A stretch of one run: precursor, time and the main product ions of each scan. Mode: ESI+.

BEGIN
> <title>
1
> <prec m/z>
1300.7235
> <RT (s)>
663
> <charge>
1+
M/Z | norm. int.
110.0740 | 21
115.0894 | 17
120.0836 | 65
126.0579 | 16
136.0788 | 24
141.1053 | 15
155.0849 | 68
157.1006 | 15
167.0852 | 40
183.1533 | 86
185.0962 | 27
195.1171 | 13
201.1278 | 14
207.1175 | 15
211.1487 | 23
212.1076 | 47
217.1382 | 42
226.1235 | 32
229.1596 | 100
230.1184 | 35
233.1335 | 13
240.1757 | 14
244.1344 | 20
245.1336 | 32
252.1396 | 29
337.2304 | 56
365.2260 | 39
428.2230 | 22
440.2596 | 41
473.2857 | 60
474.2888 | 18
534.2306 | 19
594.3370 | 39
693.4089 | 15
718.3555 | 15
934.4332 | 15
END

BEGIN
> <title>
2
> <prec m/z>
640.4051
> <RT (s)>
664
M/Z | norm. int.
56.0514 | 2
70.0672 | 100
71.0705 | 5
72.0828 | 20
84.0466 | 6
84.0830 | 4
86.0986 | 10
98.0624 | 6
101.0733 | 3
104.0553 | 2
110.0738 | 4
115.0891 | 3
116.0732 | 3
118.0889 | 2
120.0834 | 15
126.0576 | 2
132.0835 | 2
136.0784 | 3
155.0846 | 2
167.0849 | 1
167.1212 | 1
171.1526 | 3
173.1320 | 1
183.1529 | 4
195.1167 | 2
199.1116 | 2
201.1425 | 2
212.1071 | 1
215.1432 | 2
217.1377 | 7
226.1229 | 3
227.1070 | 2
229.1589 | 7
230.1178 | 5
244.1336 | 3
245.1328 | 4
END

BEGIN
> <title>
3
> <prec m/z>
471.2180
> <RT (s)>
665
M/Z | norm. int.
56.0514 | 2
70.0673 | 100
71.0706 | 4
72.0828 | 28
84.0467 | 5
84.0831 | 6
86.0987 | 17
98.0625 | 3
101.0734 | 2
110.0739 | 5
116.0733 | 11
118.0890 | 5
120.0835 | 18
132.0836 | 2
136.0785 | 8
171.1528 | 7
173.1321 | 2
183.1530 | 5
199.1119 | 3
199.1482 | 3
201.1427 | 3
205.1225 | 3
215.1434 | 3
217.1379 | 6
226.1231 | 2
227.1072 | 5
229.1591 | 19
230.1180 | 18
230.1625 | 2
235.1487 | 3
244.1338 | 6
245.1333 | 4
257.1334 | 2
323.1769 | 2
342.1873 | 3
344.1873 | 3
END

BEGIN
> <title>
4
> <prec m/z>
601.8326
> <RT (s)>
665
M/Z | norm. int.
70.0672 | 100
71.0705 | 4
72.0828 | 19
84.0466 | 4
84.0830 | 2
86.0986 | 12
98.0624 | 5
101.0733 | 4
104.0553 | 3
110.0738 | 4
115.0891 | 3
116.0732 | 5
118.0888 | 3
120.0834 | 17
126.0576 | 3
136.0784 | 5
155.0846 | 4
171.1526 | 3
183.1529 | 6
195.1167 | 4
199.1117 | 2
201.1425 | 3
211.1483 | 2
215.1432 | 2
217.1377 | 8
226.1229 | 4
227.1070 | 3
229.1590 | 11
230.1179 | 10
244.1338 | 5
245.1329 | 6
342.1876 | 2
383.2357 | 2
428.2214 | 3
473.2839 | 9
474.2871 | 3
END

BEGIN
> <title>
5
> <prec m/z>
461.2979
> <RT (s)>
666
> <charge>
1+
M/Z | norm. int.
56.0513 | 2
70.0672 | 100
71.0705 | 4
72.0827 | 28
84.0466 | 5
84.0829 | 5
86.0986 | 16
98.0624 | 4
101.0733 | 2
104.0552 | 2
110.0737 | 4
115.0891 | 2
116.0731 | 9
118.0888 | 5
120.0833 | 17
136.0784 | 7
155.0845 | 2
171.1525 | 6
183.1528 | 4
195.1166 | 2
199.1116 | 3
199.1479 | 2
201.1424 | 2
205.1222 | 2
215.1431 | 2
217.1376 | 5
226.1228 | 2
227.1068 | 4
229.1588 | 13
230.1177 | 12
235.1484 | 2
244.1335 | 5
245.1331 | 4
257.1330 | 2
342.1868 | 2
344.1869 | 2
END

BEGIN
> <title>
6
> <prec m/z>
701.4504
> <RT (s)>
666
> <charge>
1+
M/Z | norm. int.
56.0513 | 3
70.0671 | 100
71.0704 | 4
72.0827 | 14
84.0465 | 5
84.0829 | 3
86.0986 | 10
98.0623 | 6
101.0732 | 4
104.0552 | 3
110.0737 | 6
115.0890 | 4
116.0731 | 3
120.0833 | 16
126.0575 | 3
132.0833 | 3
136.0783 | 3
147.0791 | 2
155.0845 | 3
167.0847 | 2
183.1528 | 5
195.1165 | 4
201.1423 | 3
205.1221 | 2
211.1480 | 2
212.1069 | 2
215.1430 | 2
217.0860 | 2
217.1375 | 7
226.1227 | 4
227.1069 | 2
229.1588 | 10
230.1177 | 5
244.1335 | 5
245.1326 | 5
383.2349 | 2
END

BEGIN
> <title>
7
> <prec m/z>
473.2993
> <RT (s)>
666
M/Z | norm. int.
70.0672 | 100
71.0705 | 4
72.0828 | 25
84.0466 | 4
84.0830 | 3
86.0987 | 17
98.0624 | 3
101.0733 | 3
104.0553 | 3
110.0738 | 5
116.0732 | 9
118.0889 | 5
120.0834 | 18
136.0784 | 7
155.0846 | 3
171.1526 | 5
183.1529 | 6
195.1168 | 3
199.1118 | 3
199.1481 | 3
201.1425 | 4
205.1224 | 3
211.1483 | 3
215.1432 | 3
217.1378 | 6
226.1230 | 3
227.1071 | 5
229.1590 | 17
230.1179 | 16
244.1338 | 7
245.1334 | 5
257.1332 | 2
341.1880 | 3
342.1876 | 3
344.1875 | 3
428.2213 | 3
END

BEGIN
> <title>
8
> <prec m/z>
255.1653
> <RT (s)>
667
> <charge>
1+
M/Z | norm. int.
57.0720 | 6
70.0674 | 100
71.0707 | 4
72.0831 | 38
86.0989 | 46
104.0556 | 4
109.1040 | 5
110.0741 | 4
116.0735 | 40
118.0892 | 27
120.0837 | 33
132.1050 | 13
136.0788 | 9
171.1531 | 17
183.1534 | 5
195.1425 | 23
199.1122 | 4
199.1487 | 18
205.1228 | 9
213.1282 | 6
213.1645 | 4
215.1438 | 6
217.1383 | 5
223.1492 | 5
227.1077 | 11
229.1598 | 50
230.1187 | 51
230.1631 | 6
231.1223 | 5
235.1492 | 8
241.1600 | 3
244.1345 | 18
245.1188 | 3
245.1345 | 6
251.1557 | 4
255.1646 | 4
END

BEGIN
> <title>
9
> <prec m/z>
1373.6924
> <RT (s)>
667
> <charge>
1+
M/Z | norm. int.
110.0742 | 22
115.0895 | 19
120.0838 | 48
126.0581 | 15
136.0790 | 26
155.0852 | 79
167.0855 | 31
183.1536 | 100
185.0965 | 20
201.1281 | 20
211.1491 | 27
212.1079 | 40
217.1386 | 41
226.1239 | 34
229.1600 | 83
230.1188 | 49
233.1339 | 13
240.1761 | 16
244.1347 | 22
245.1339 | 31
252.1400 | 34
337.2310 | 79
338.2344 | 15
365.2265 | 56
428.2236 | 28
440.2603 | 35
473.2858 | 26
527.2941 | 19
534.2314 | 24
594.3380 | 73
595.3412 | 21
609.3533 | 14
838.4637 | 23
852.5013 | 18
934.4356 | 27
1373.6884 | 19
END

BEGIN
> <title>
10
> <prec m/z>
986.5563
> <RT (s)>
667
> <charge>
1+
M/Z | norm. int.
70.0672 | 100
71.0705 | 4
72.0828 | 8
84.0466 | 4
86.0986 | 11
98.0624 | 4
101.0733 | 4
110.0738 | 7
115.0892 | 5
120.0834 | 18
126.0576 | 4
127.0893 | 6
136.0785 | 10
155.0846 | 17
183.1529 | 14
195.1168 | 4
199.1117 | 5
211.1483 | 4
217.1378 | 18
226.1230 | 7
227.1071 | 9
229.1591 | 23
230.1179 | 5
233.1330 | 3
235.1486 | 4
244.1338 | 6
245.1331 | 12
252.1390 | 5
263.1441 | 4
286.1815 | 4
337.2296 | 9
342.1879 | 3
344.1877 | 4
365.2251 | 6
383.2359 | 13
428.2219 | 5
END

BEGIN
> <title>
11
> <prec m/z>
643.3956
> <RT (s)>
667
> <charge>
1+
M/Z | norm. int.
55.0561 | 1
56.0514 | 2
70.0672 | 100
71.0705 | 4
72.0828 | 21
74.0621 | 1
84.0466 | 6
84.0830 | 2
86.0986 | 11
98.0624 | 5
101.0733 | 3
104.0553 | 2
110.0738 | 4
115.0891 | 2
116.0731 | 2
118.0888 | 2
120.0833 | 12
126.0576 | 2
129.1049 | 1
136.0784 | 3
147.0792 | 1
155.0845 | 2
167.1212 | 1
171.1525 | 2
173.1319 | 1
183.1528 | 4
195.1166 | 1
199.1115 | 1
217.1375 | 4
226.1226 | 2
227.1068 | 2
229.1587 | 5
230.1176 | 4
244.1332 | 2
245.1324 | 2
END

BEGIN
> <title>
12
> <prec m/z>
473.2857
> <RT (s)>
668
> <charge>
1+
M/Z | norm. int.
55.0562 | 1
56.0514 | 2
70.0673 | 100
71.0706 | 4
72.0828 | 30
73.0862 | 1
74.0621 | 1
84.0467 | 6
84.0831 | 9
86.0987 | 14
98.0625 | 3
101.0734 | 1
110.0739 | 4
115.0892 | 1
116.0732 | 6
118.0890 | 2
120.0835 | 14
129.1050 | 1
132.0836 | 2
136.0785 | 6
169.1371 | 1
171.1527 | 5
173.1321 | 2
183.1530 | 4
199.1118 | 3
201.1427 | 1
205.1225 | 2
215.1433 | 2
217.1378 | 5
226.1230 | 2
227.1071 | 3
229.1591 | 11
230.1180 | 10
235.1487 | 1
244.1338 | 4
245.1334 | 2
END

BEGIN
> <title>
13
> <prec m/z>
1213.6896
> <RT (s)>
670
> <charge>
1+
M/Z | norm. int.
86.0987 | 28
98.0625 | 23
120.0835 | 100
126.0578 | 27
136.0786 | 16
155.0848 | 39
167.1214 | 15
183.1531 | 52
195.1170 | 28
211.1486 | 14
212.1074 | 16
217.1381 | 70
226.1233 | 21
227.1074 | 16
229.1594 | 37
230.1181 | 27
245.1334 | 73
252.1394 | 21
337.2302 | 50
342.1881 | 55
344.1883 | 19
358.2196 | 17
365.2256 | 38
427.2791 | 24
428.2226 | 20
455.2742 | 37
472.3015 | 18
527.2928 | 17
583.3354 | 45
584.3390 | 15
594.3365 | 37
781.4760 | 36
782.4789 | 17
926.5159 | 78
927.5195 | 42
1146.6385 | 15
END

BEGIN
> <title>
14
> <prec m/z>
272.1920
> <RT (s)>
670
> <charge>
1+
M/Z | norm. int.
55.0561 | 2
57.0718 | 3
70.0672 | 100
71.0705 | 4
72.0828 | 58
73.0862 | 3
84.0466 | 3
84.0830 | 4
86.0986 | 31
109.1036 | 3
110.0738 | 3
116.0732 | 23
118.0888 | 28
120.0833 | 25
132.1046 | 5
136.0784 | 9
171.1525 | 26
183.1528 | 3
195.1419 | 4
199.1117 | 7
199.1479 | 15
205.1221 | 4
213.1273 | 3
215.1431 | 3
217.1375 | 3
227.1069 | 15
229.1227 | 3
229.1589 | 26
230.1177 | 29
230.1623 | 3
231.1214 | 3
235.1484 | 5
244.1336 | 9
245.1336 | 3
257.1329 | 3
263.1436 | 2
END

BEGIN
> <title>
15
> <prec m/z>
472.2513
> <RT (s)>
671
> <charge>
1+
M/Z | norm. int.
55.0561 | 2
56.0514 | 2
70.0672 | 100
71.0705 | 4
72.0828 | 47
73.0862 | 2
84.0467 | 8
84.0830 | 7
86.0987 | 11
98.0625 | 3
101.0734 | 2
110.0738 | 3
115.0892 | 1
116.0732 | 5
118.0889 | 5
120.0834 | 12
132.0835 | 2
136.0785 | 5
171.1527 | 10
173.1320 | 1
183.1166 | 1
183.1529 | 3
199.1117 | 6
199.1480 | 1
205.1224 | 1
215.1432 | 1
217.1378 | 5
226.1230 | 1
227.1070 | 7
229.1228 | 2
229.1590 | 10
230.1178 | 8
235.1487 | 1
244.1337 | 3
245.1333 | 2
344.1870 | 1
END

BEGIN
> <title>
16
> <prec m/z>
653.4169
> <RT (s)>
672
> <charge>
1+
M/Z | norm. int.
56.0513 | 3
60.0463 | 1
70.0671 | 100
71.0704 | 4
72.0827 | 16
74.0620 | 1
84.0465 | 4
84.0829 | 2
86.0986 | 12
98.0623 | 4
101.0732 | 3
104.0552 | 2
110.0737 | 4
115.0890 | 3
116.0731 | 3
120.0833 | 12
126.0575 | 1
136.0783 | 4
147.0792 | 2
155.0845 | 3
167.0847 | 1
173.1318 | 1
183.1527 | 6
195.1165 | 2
205.1221 | 2
211.1480 | 2
212.1068 | 2
217.0860 | 1
217.1375 | 5
226.1227 | 3
229.1587 | 11
230.1176 | 7
244.1334 | 4
245.1325 | 3
323.1762 | 1
383.2346 | 3
END

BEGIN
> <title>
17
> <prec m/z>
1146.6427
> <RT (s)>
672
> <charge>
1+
M/Z | norm. int.
86.0987 | 26
98.0625 | 23
101.0735 | 15
110.0739 | 15
120.0836 | 100
126.0578 | 29
155.0848 | 24
167.1215 | 16
183.1532 | 32
195.1170 | 29
209.0965 | 13
212.1074 | 18
217.1381 | 64
226.1233 | 21
227.1074 | 19
229.1230 | 15
229.1594 | 41
230.1180 | 17
245.1334 | 72
252.1393 | 13
337.2301 | 29
342.1881 | 54
344.1883 | 19
358.2196 | 16
365.2256 | 20
427.2791 | 23
428.2226 | 16
455.2742 | 38
472.3011 | 17
583.3354 | 40
584.3386 | 14
594.3364 | 13
781.4761 | 29
782.4794 | 14
926.5153 | 58
927.5186 | 30
END

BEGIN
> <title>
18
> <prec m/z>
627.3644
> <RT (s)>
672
M/Z | norm. int.
55.0562 | 2
56.0515 | 2
70.0673 | 100
71.0706 | 5
72.0828 | 34
73.0862 | 2
84.0467 | 11
84.0830 | 2
86.0987 | 7
98.0625 | 4
101.0734 | 1
110.0739 | 2
116.0733 | 1
120.0835 | 12
126.0577 | 1
136.0786 | 2
171.1527 | 2
183.1167 | 1
183.1530 | 3
199.1118 | 3
217.1379 | 5
226.1230 | 1
227.1071 | 2
229.1591 | 6
230.1179 | 3
244.1338 | 2
245.1334 | 1
END

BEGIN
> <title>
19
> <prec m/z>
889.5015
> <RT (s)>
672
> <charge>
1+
M/Z | norm. int.
70.0674 | 100
72.0831 | 9
86.0989 | 10
98.0627 | 5
101.0736 | 4
110.0741 | 6
115.0895 | 4
120.0837 | 24
126.0580 | 6
127.0896 | 5
136.0788 | 9
155.0850 | 17
183.1534 | 10
195.1173 | 6
199.1122 | 5
217.1384 | 28
226.1236 | 7
227.1077 | 11
229.1598 | 41
230.1635 | 4
235.1492 | 5
244.1345 | 6
245.1338 | 21
252.1398 | 5
263.1448 | 6
286.1823 | 9
337.2306 | 8
342.1886 | 9
344.1886 | 6
365.2262 | 6
383.2371 | 27
384.2405 | 5
428.2232 | 7
455.2749 | 6
583.3362 | 8
627.3635 | 5
END

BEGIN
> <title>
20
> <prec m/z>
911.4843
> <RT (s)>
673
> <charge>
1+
M/Z | norm. int.
70.0672 | 100
71.0705 | 4
72.0828 | 9
84.0466 | 4
86.0987 | 12
98.0624 | 5
101.0734 | 5
110.0738 | 6
115.0892 | 5
120.0835 | 22
126.0577 | 5
127.0893 | 5
136.0785 | 9
155.0847 | 15
183.1530 | 10
195.1169 | 5
199.1118 | 4
211.1484 | 3
217.1379 | 19
226.1231 | 6
227.1072 | 9
229.1592 | 28
230.1179 | 3
230.1628 | 3
235.1487 | 4
244.1339 | 4
245.1332 | 14
263.1441 | 4
286.1816 | 5
337.2296 | 5
342.1877 | 5
344.1877 | 4
365.2251 | 3
383.2360 | 13
428.2219 | 4
583.3337 | 4
END

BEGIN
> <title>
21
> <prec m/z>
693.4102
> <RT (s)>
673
M/Z | norm. int.
56.0514 | 2
70.0672 | 100
71.0705 | 4
72.0828 | 11
74.0621 | 2
84.0466 | 4
84.0830 | 2
86.0986 | 10
98.0624 | 4
101.0733 | 3
104.0553 | 2
110.0737 | 5
115.0891 | 3
116.0731 | 2
120.0834 | 12
126.0576 | 1
127.0892 | 1
136.0784 | 3
147.0793 | 1
155.0846 | 3
167.0849 | 2
173.1319 | 2
183.1528 | 5
195.1167 | 2
211.1482 | 1
212.1071 | 3
217.0861 | 2
217.1377 | 5
226.1229 | 3
227.1070 | 1
229.1589 | 14
230.1178 | 5
230.1624 | 1
244.1336 | 3
245.1328 | 3
383.2349 | 2
END

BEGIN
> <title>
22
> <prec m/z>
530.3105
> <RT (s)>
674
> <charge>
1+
M/Z | norm. int.
55.0561 | 2
56.0514 | 2
70.0672 | 100
71.0705 | 4
72.0828 | 39
73.0862 | 2
74.0621 | 1
84.0466 | 9
84.0830 | 4
86.0987 | 8
98.0624 | 2
110.0738 | 2
116.0732 | 2
118.0889 | 1
120.0834 | 10
132.0835 | 1
136.0785 | 2
171.1526 | 3
183.1165 | 1
183.1528 | 2
199.1116 | 4
212.1070 | 1
217.1376 | 4
227.1069 | 3
229.1588 | 11
230.1177 | 4
230.1623 | 1
244.1334 | 2
END

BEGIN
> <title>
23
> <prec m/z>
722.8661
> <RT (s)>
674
M/Z | norm. int.
56.0513 | 2
70.0671 | 100
71.0704 | 4
72.0827 | 8
74.0620 | 2
84.0466 | 3
84.0829 | 1
86.0986 | 10
98.0623 | 3
101.0733 | 3
104.0552 | 2
110.0737 | 4
115.0891 | 3
116.0731 | 2
120.0833 | 12
126.0575 | 1
136.0783 | 2
155.0845 | 3
157.1002 | 1
167.0848 | 4
171.0798 | 1
183.1528 | 5
185.0957 | 2
195.1166 | 2
211.1481 | 1
212.1069 | 4
217.0860 | 4
217.1376 | 4
226.1228 | 2
227.1069 | 1
229.1588 | 20
230.1177 | 3
230.1624 | 2
244.1336 | 3
245.1327 | 3
383.2350 | 4
END

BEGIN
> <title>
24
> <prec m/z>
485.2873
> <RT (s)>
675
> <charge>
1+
M/Z | norm. int.
55.0561 | 1
56.0513 | 2
70.0671 | 100
71.0705 | 4
72.0827 | 31
73.0861 | 1
74.0620 | 2
84.0466 | 6
84.0829 | 3
86.0986 | 11
98.0624 | 2
101.0733 | 2
110.0737 | 2
115.0891 | 1
116.0731 | 3
118.0888 | 3
120.0833 | 10
132.0834 | 1
136.0784 | 5
155.0845 | 1
167.0848 | 1
171.1525 | 5
183.1528 | 4
199.1115 | 3
205.1221 | 1
212.1069 | 3
217.0860 | 3
217.1375 | 3
227.1067 | 4
229.1228 | 1
229.1587 | 23
230.1176 | 5
230.1622 | 2
244.1334 | 2
245.1328 | 2
344.1861 | 1
END

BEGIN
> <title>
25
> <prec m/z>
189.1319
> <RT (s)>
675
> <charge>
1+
M/Z | norm. int.
55.0561 | 3
57.0718 | 13
67.0563 | 3
69.0720 | 4
70.0673 | 100
71.0706 | 5
72.0829 | 66
73.0863 | 3
74.0622 | 4
81.0721 | 4
83.0878 | 3
84.0467 | 2
85.0671 | 3
86.0987 | 34
91.0566 | 3
93.0391 | 5
95.0880 | 5
97.0673 | 2
98.9778 | 63
107.0881 | 2
109.1038 | 4
116.0733 | 39
116.9886 | 11
118.0889 | 50
119.0923 | 3
120.0835 | 17
132.1047 | 6
132.9611 | 4
133.0677 | 3
136.0785 | 6
149.0265 | 3
149.0992 | 2
161.0994 | 9
167.0890 | 6
171.1527 | 24
189.1313 | 4
END

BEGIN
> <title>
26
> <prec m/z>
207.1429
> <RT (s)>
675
M/Z | norm. int.
57.0718 | 11
69.0719 | 3
70.0672 | 100
71.0705 | 4
72.0828 | 56
74.0621 | 5
81.0720 | 3
84.0466 | 3
86.0986 | 34
93.0389 | 4
95.0878 | 4
98.9777 | 23
104.0552 | 3
106.0523 | 3
109.1036 | 4
116.0731 | 42
116.9884 | 5
118.0888 | 50
119.0922 | 3
120.0833 | 23
132.1046 | 6
132.9609 | 3
136.0784 | 9
149.0263 | 3
161.0992 | 8
167.0889 | 5
171.1525 | 25
183.1529 | 3
189.1312 | 5
191.1467 | 3
195.1418 | 7
199.1117 | 4
199.1479 | 35
200.1514 | 3
205.1219 | 6
207.1419 | 6
END

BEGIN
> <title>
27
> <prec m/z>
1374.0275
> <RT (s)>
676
M/Z | norm. int.
120.0835 | 30
136.0785 | 6
155.0847 | 18
157.1004 | 12
167.0850 | 38
183.1530 | 24
184.1119 | 9
185.0959 | 24
195.0805 | 9
207.1171 | 9
211.1485 | 6
212.1073 | 42
217.0863 | 12
217.1379 | 9
229.1592 | 100
230.1181 | 11
230.1628 | 11
235.1123 | 9
245.1332 | 7
252.1392 | 8
288.1247 | 7
314.1562 | 12
332.1668 | 6
337.2299 | 17
365.2254 | 11
401.1898 | 7
419.2010 | 6
440.2589 | 38
441.2624 | 8
516.2182 | 10
534.2299 | 27
535.2330 | 7
594.3361 | 12
916.4217 | 11
934.4324 | 29
935.4355 | 15
END

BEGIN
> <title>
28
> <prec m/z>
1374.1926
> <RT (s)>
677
M/Z | norm. int.
120.0836 | 30
136.0787 | 8
155.0848 | 22
157.1005 | 11
167.0851 | 33
183.1532 | 30
184.1121 | 9
185.0961 | 22
195.0806 | 8
207.1173 | 8
211.1486 | 7
212.1075 | 43
217.0865 | 10
217.1381 | 11
229.1594 | 100
230.1183 | 16
230.1630 | 11
235.1128 | 8
245.1335 | 9
252.1395 | 11
314.1565 | 12
332.1671 | 7
337.2302 | 28
365.2257 | 18
401.1903 | 7
419.2013 | 7
440.2594 | 42
441.2628 | 9
516.2188 | 12
534.2303 | 33
535.2336 | 9
594.3367 | 21
916.4225 | 14
917.4255 | 7
934.4334 | 37
935.4363 | 17
END

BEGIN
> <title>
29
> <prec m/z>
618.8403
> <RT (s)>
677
M/Z | norm. int.
56.0514 | 2
70.0672 | 100
71.0705 | 4
72.0828 | 19
74.0621 | 2
84.0466 | 5
84.0830 | 1
86.0986 | 11
98.0624 | 3
101.0733 | 2
104.0553 | 1
110.0738 | 3
115.0892 | 2
116.0732 | 2
118.0888 | 2
120.0834 | 10
136.0784 | 3
155.0846 | 2
167.0849 | 2
171.1526 | 2
183.1529 | 5
185.1686 | 1
199.1117 | 2
205.1223 | 1
212.1071 | 3
213.1275 | 1
217.0861 | 2
217.1377 | 4
226.1229 | 2
227.1070 | 2
229.1589 | 16
230.1178 | 7
230.1625 | 2
244.1337 | 2
245.1331 | 2
383.2345 | 1
END

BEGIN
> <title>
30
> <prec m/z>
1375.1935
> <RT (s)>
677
M/Z | norm. int.
120.0836 | 30
136.0787 | 13
155.0849 | 34
157.1006 | 10
167.0852 | 32
183.1533 | 42
184.1122 | 8
185.0962 | 21
211.1487 | 10
212.1076 | 44
217.0866 | 10
217.1382 | 17
229.1596 | 100
230.1184 | 24
230.1631 | 12
245.1336 | 13
252.1396 | 16
314.1566 | 11
337.2304 | 41
365.2260 | 30
383.2369 | 9
428.2229 | 12
440.2596 | 57
441.2630 | 13
516.2190 | 11
534.2307 | 31
535.2338 | 8
553.3462 | 9
594.3371 | 45
595.3403 | 16
838.4624 | 12
916.4233 | 19
917.4263 | 8
934.4340 | 52
935.4371 | 25
1373.6859 | 37
END

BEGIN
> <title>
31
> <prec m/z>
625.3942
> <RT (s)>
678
M/Z | norm. int.
56.0514 | 2
70.0672 | 100
71.0705 | 4
72.0828 | 20
84.0466 | 5
84.0830 | 1
86.0987 | 11
98.0624 | 3
101.0734 | 2
110.0738 | 3
115.0892 | 2
116.0732 | 3
118.0889 | 2
120.0834 | 10
133.0636 | 1
136.0785 | 5
155.0847 | 3
167.0849 | 2
171.1526 | 3
183.1529 | 6
185.1686 | 2
199.1118 | 2
205.1224 | 1
212.1072 | 3
213.0913 | 2
213.1275 | 1
217.0863 | 2
217.1378 | 5
226.1230 | 2
227.1071 | 3
229.1591 | 17
230.1179 | 10
230.1625 | 2
244.1337 | 3
245.1331 | 3
344.1871 | 2
END

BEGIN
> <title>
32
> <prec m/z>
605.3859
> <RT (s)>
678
M/Z | norm. int.
56.0514 | 2
70.0672 | 100
71.0705 | 4
72.0828 | 19
74.0621 | 1
84.0466 | 5
84.0830 | 2
86.0986 | 12
98.0624 | 3
101.0733 | 2
110.0738 | 3
115.0891 | 2
116.0732 | 3
118.0889 | 1
120.0834 | 10
133.0635 | 2
136.0784 | 5
155.0846 | 3
167.0849 | 1
171.1526 | 2
173.1320 | 1
183.1529 | 6
185.1685 | 2
199.1117 | 2
205.1223 | 1
212.1071 | 2
213.0911 | 2
217.0861 | 2
217.1377 | 5
226.1229 | 2
227.1070 | 2
229.1589 | 13
230.1178 | 11
230.1623 | 1
244.1336 | 2
245.1332 | 3
END

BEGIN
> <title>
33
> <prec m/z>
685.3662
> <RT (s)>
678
M/Z | norm. int.
56.0514 | 2
70.0671 | 100
71.0705 | 4
72.0828 | 10
74.0621 | 2
84.0466 | 4
84.0830 | 2
86.0986 | 11
98.0624 | 3
101.0733 | 2
110.0738 | 3
115.0891 | 2
116.0732 | 2
120.0834 | 9
127.0892 | 2
133.0635 | 1
136.0784 | 5
155.0845 | 3
167.0848 | 1
173.1319 | 1
183.1528 | 5
185.1685 | 2
212.1070 | 2
213.0910 | 1
215.1430 | 1
217.0860 | 1
217.1376 | 4
226.1227 | 2
229.1588 | 10
230.1177 | 8
230.1622 | 1
244.1335 | 2
245.1330 | 2
END

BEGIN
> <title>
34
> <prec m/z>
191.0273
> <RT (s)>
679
M/Z | norm. int.
57.0718 | 19
69.0720 | 4
70.0672 | 100
71.0705 | 4
72.0828 | 47
81.0720 | 4
85.0670 | 3
86.0986 | 36
91.0565 | 3
93.0390 | 6
95.0879 | 5
98.9777 | 74
107.0516 | 3
107.0880 | 3
109.1037 | 4
116.0732 | 57
116.9885 | 17
118.0888 | 40
120.0834 | 26
121.1038 | 4
123.0831 | 3
132.1046 | 7
132.9610 | 5
133.0675 | 5
135.0831 | 4
136.0784 | 13
139.0783 | 3
149.0263 | 4
149.0991 | 4
151.0784 | 4
161.0993 | 18
167.0889 | 8
171.1526 | 14
179.1465 | 3
185.1685 | 3
189.1311 | 9
END

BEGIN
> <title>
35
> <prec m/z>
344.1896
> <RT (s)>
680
M/Z | norm. int.
70.0671 | 100
71.0704 | 4
72.0827 | 32
84.0465 | 2
86.0986 | 21
104.0552 | 2
110.0737 | 2
116.0731 | 16
118.0887 | 8
120.0832 | 17
133.0634 | 2
136.0783 | 16
155.0844 | 3
171.1524 | 5
183.1527 | 4
185.1684 | 4
199.1115 | 2
199.1478 | 3
205.1221 | 5
212.1069 | 2
213.0909 | 3
213.1273 | 3
213.1636 | 3
215.1429 | 2
217.1375 | 5
227.1068 | 5
229.1588 | 28
230.1176 | 49
230.1620 | 3
231.1213 | 4
235.1482 | 6
244.1334 | 6
245.1330 | 4
263.1433 | 2
341.1869 | 2
344.1865 | 5
END

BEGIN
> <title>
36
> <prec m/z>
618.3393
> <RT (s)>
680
M/Z | norm. int.
56.0513 | 2
70.0671 | 100
71.0704 | 4
72.0827 | 17
84.0465 | 4
86.0986 | 13
98.0623 | 3
101.0732 | 3
104.0552 | 2
110.0737 | 3
115.0890 | 3
116.0731 | 4
118.0887 | 2
120.0833 | 11
133.0634 | 2
136.0783 | 6
155.0844 | 6
183.1527 | 8
185.1684 | 3
199.1115 | 2
205.1221 | 2
211.1481 | 2
212.1069 | 2
213.0910 | 3
213.1636 | 2
217.0860 | 2
217.1375 | 6
226.1227 | 3
227.1068 | 2
229.1588 | 15
230.1176 | 16
230.1622 | 2
244.1335 | 4
245.1329 | 4
337.2289 | 2
383.2350 | 5
END

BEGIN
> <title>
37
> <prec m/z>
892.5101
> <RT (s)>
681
M/Z | norm. int.
70.0672 | 100
71.0705 | 5
72.0828 | 9
86.0986 | 10
101.0733 | 3
110.0737 | 5
115.0891 | 4
120.0834 | 15
127.0893 | 7
136.0784 | 12
155.0845 | 20
183.1529 | 11
199.1117 | 4
211.1483 | 4
215.1432 | 4
217.1378 | 24
218.1413 | 3
226.1230 | 5
227.1070 | 12
229.1590 | 52
230.1178 | 6
230.1626 | 6
235.1485 | 6
244.1337 | 6
245.1330 | 17
252.1390 | 5
263.1439 | 7
286.1814 | 11
326.1769 | 4
337.2294 | 7
344.1874 | 5
365.2249 | 5
383.2357 | 38
384.2390 | 7
428.2217 | 4
627.3605 | 8
END

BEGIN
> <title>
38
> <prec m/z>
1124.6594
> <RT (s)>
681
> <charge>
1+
M/Z | norm. int.
86.0988 | 37
110.0739 | 25
115.0893 | 18
120.0836 | 52
126.0579 | 18
136.0787 | 33
155.0848 | 66
183.1532 | 83
195.1171 | 16
211.1486 | 26
212.1075 | 33
217.1381 | 53
226.1234 | 36
229.1595 | 100
230.1183 | 52
233.1333 | 18
235.1237 | 18
244.1342 | 27
245.1335 | 48
252.1394 | 36
261.1288 | 17
337.2303 | 98
338.2336 | 22
342.1884 | 20
365.2257 | 76
366.2290 | 17
383.2367 | 26
428.2226 | 35
440.2592 | 41
527.2930 | 26
534.2303 | 17
583.3353 | 16
594.3366 | 61
595.3400 | 18
926.5157 | 23
934.4329 | 17
END

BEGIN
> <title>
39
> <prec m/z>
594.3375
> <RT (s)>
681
M/Z | norm. int.
56.0514 | 2
70.0672 | 100
71.0705 | 4
72.0828 | 16
84.0466 | 4
84.0830 | 2
86.0986 | 13
98.0624 | 2
101.0733 | 3
104.0553 | 2
110.0738 | 3
115.0891 | 3
116.0732 | 4
118.0888 | 2
120.0834 | 10
127.0892 | 2
133.0635 | 2
136.0784 | 6
155.0845 | 4
183.1528 | 7
185.1685 | 2
205.1223 | 2
211.1482 | 2
212.1071 | 2
213.0911 | 2
217.0861 | 1
217.1376 | 5
226.1229 | 2
227.1070 | 2
229.1589 | 14
230.1178 | 14
230.1623 | 1
244.1336 | 3
245.1331 | 3
337.2287 | 2
383.2347 | 3
END

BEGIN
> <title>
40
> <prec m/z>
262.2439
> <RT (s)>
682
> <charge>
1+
M/Z | norm. int.
57.0718 | 5
70.0672 | 100
71.0705 | 4
72.0828 | 37
74.0621 | 3
86.0986 | 27
104.0552 | 2
110.0737 | 3
116.0731 | 32
118.0888 | 14
120.0833 | 22
132.1045 | 2
136.0783 | 19
171.1525 | 8
183.1528 | 4
185.1685 | 4
199.1116 | 3
199.1479 | 6
205.1221 | 7
212.1070 | 2
213.1274 | 5
213.1637 | 4
215.1430 | 4
217.1376 | 5
223.1119 | 4
225.1528 | 2
227.1069 | 7
229.1589 | 43
230.1177 | 69
230.1622 | 5
231.1214 | 6
235.1483 | 14
244.1335 | 10
245.1178 | 3
245.1333 | 5
262.2424 | 3
END

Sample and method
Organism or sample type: Buttiauxella noackiae
Acquired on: Q Exactive
Preparation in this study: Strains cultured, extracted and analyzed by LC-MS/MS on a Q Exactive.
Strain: NSW 11
Project: Tiny Earth JGI strains Batch 1
Repository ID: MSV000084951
